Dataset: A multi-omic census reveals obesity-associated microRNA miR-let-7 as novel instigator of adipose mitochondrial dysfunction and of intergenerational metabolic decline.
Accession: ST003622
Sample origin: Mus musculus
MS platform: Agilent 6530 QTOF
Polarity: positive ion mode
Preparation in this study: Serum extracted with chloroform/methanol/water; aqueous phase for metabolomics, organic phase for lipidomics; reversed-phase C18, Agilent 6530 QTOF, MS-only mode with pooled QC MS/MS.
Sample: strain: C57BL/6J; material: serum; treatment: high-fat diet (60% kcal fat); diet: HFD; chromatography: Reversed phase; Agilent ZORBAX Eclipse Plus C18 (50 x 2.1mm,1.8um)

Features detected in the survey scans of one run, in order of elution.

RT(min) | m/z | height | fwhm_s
1.18 | 163.059 | 9.1e2 | 5
1.18 | 227.074 | 7.2e2 | 2
1.19 | 217.132 | 3.0e3 | 3
1.19 | 241.080 | 2.0e3 | 3
1.19 | 211.104 | 1.9e3 | 2
1.20 | 55.055 | 2.8e3 | 3
1.20 | 220.011 | 2.8e3 | 2
1.20 | 320.127 | 7.9e2 | 3
1.20 | 301.110 | 2.1e3 | 2
1.20 | 170.041 | 1.9e3 | 6
1.20 | 243.100 | 8.7e2 | 3
1.20 | 335.929 | 7.4e2 | 2
1.21 | 187.049 | 1.3e3 | 4
1.21 | 173.087 | 1.2e3 | 3
1.21 | 207.987 | 7.8e2 | 4
1.21 | 251.158 | 1.8e3 | 4
1.22 | 176.124 | 8.9e2 | 1
1.22 | 323.012 | 1.4e3 | 4
1.22 | 336.126 | 1.1e3 | 4
1.22 | 289.039 | 8.2e2 | 6
1.23 | 267.059 | 3.9e3 | 5
1.23 | 270.937 | 1.6e3 | 4
1.23 | 310.945 | 1.3e3 | 4
1.23 | 248.951 | 1.3e3 | 4
1.23 | 228.951 | 7.5e2 | 4
1.23 | 121.139 | 3.4e3 | 15
1.23 | 212.975 | 2.5e3 | 6
1.23 | 206.967 | 1.5e3 | 5
1.23 | 214.024 | 1.4e3 | 3
1.23 | 224.125 | 1.3e3 | 5
1.23 | 245.074 | 1.1e3 | 3
1.23 | 402.955 | 1.1e3 | 5
1.23 | 206.099 | 8.1e2 | 2
1.24 | 225.036 | 1.8e3 | 6
1.24 | 136.054 | 1.2e3 | 7
1.24 | 441.111 | 1.2e3 | 3
1.24 | 178.123 | 9.9e2 | 2
1.24 | 310.950 | 9.2e2 | 3
1.24 | 106.169 | 8.9e2 | 5
1.24 | 463.094 | 8.2e2 | 2
1.25 | 177.025 | 2.9e3 | 4
1.25 | 289.137 | 2.2e3 | 3
1.25 | 171.017 | 1.7e3 | 3
1.25 | 107.089 | 1.4e3 | 4
1.25 | 358.993 | 1.0e3 | 4
1.25 | 288.116 | 8.9e2 | 2
1.25 | 226.083 | 8.6e2 | 2
1.25 | 328.893 | 8.3e2 | 4
1.25 | 90.055 | 3.3e3 | 4
1.25 | 357.213 | 1.0e3 | 6
1.25 | 234.984 | 1.0e3 | 2
1.25 | 182.986 | 9.2e2 | 6
1.25 | 441.104 | 8.6e2 | 3
1.26 | 120.065 | 2.0e3 | 2
1.26 | 318.096 | 1.2e3 | 3
1.26 | 128.071 | 1.2e3 | 4
1.26 | 261.014 | 9.8e2 | 3
1.26 | 269.077 | 8.9e2 | 2
1.26 | 324.101 | 2.9e3 | 4
1.26 | 341.158 | 2.5e3 | 3
1.26 | 325.098 | 8.3e2 | 3
1.26 | 320.964 | 8.3e2 | 4
1.26 | 130.525 | 7.6e2 | 12
1.27 | 345.175 | 2.4e3 | 3
1.27 | 333.177 | 1.1e3 | 3
1.27 | 100.076 | 2.3e3 | 9
1.27 | 225.034 | 1.9e3 | 11
1.27 | 266.056 | 1.5e3 | 3
1.27 | 126.049 | 1.1e3 | 4
1.27 | 282.143 | 9.7e2 | 4
1.27 | 117.070 | 9.6e2 | 4
1.27 | 127.039 | 9.3e2 | 13
1.27 | 256.820 | 8.8e2 | 5
1.27 | 194.119 | 7.9e2 | 6
1.28 | 189.086 | 2.3e3 | 5
1.28 | 86.096 | 2.3e3 | 2
1.28 | 274.176 | 1.1e3 | 2
1.28 | 174.955 | 8.5e2 | 4
1.28 | 385.090 | 9.4e2 | 6
1.29 | 158.962 | 2.0e3 | 14
1.29 | 169.985 | 1.9e3 | 5
1.29 | 314.125 | 1.8e3 | 2
1.29 | 125.985 | 1.6e3 | 7
1.29 | 227.042 | 1.1e3 | 3
1.29 | 102.013 | 1.0e3 | 6
1.29 | 130.006 | 9.6e2 | 3
1.29 | 176.114 | 9.4e2 | 4
1.29 | 163.055 | 7.8e2 | 2
1.30 | 118.049 | 3.5e3 | 3
1.30 | 140.032 | 1.7e3 | 2
1.30 | 182.985 | 1.6e3 | 11
1.30 | 210.085 | 1.1e3 | 1
1.30 | 323.004 | 1.0e3 | 3
1.30 | 198.095 | 9.4e2 | 4
1.30 | 224.128 | 9.2e2 | 4
1.30 | 140.902 | 9.0e2 | 3
1.30 | 370.053 | 8.4e2 | 4
1.30 | 214.140 | 7.1e2 | 2
1.31 | 162.013 | 3.3e3 | 3
1.31 | 76.040 | 3.2e3 | 3
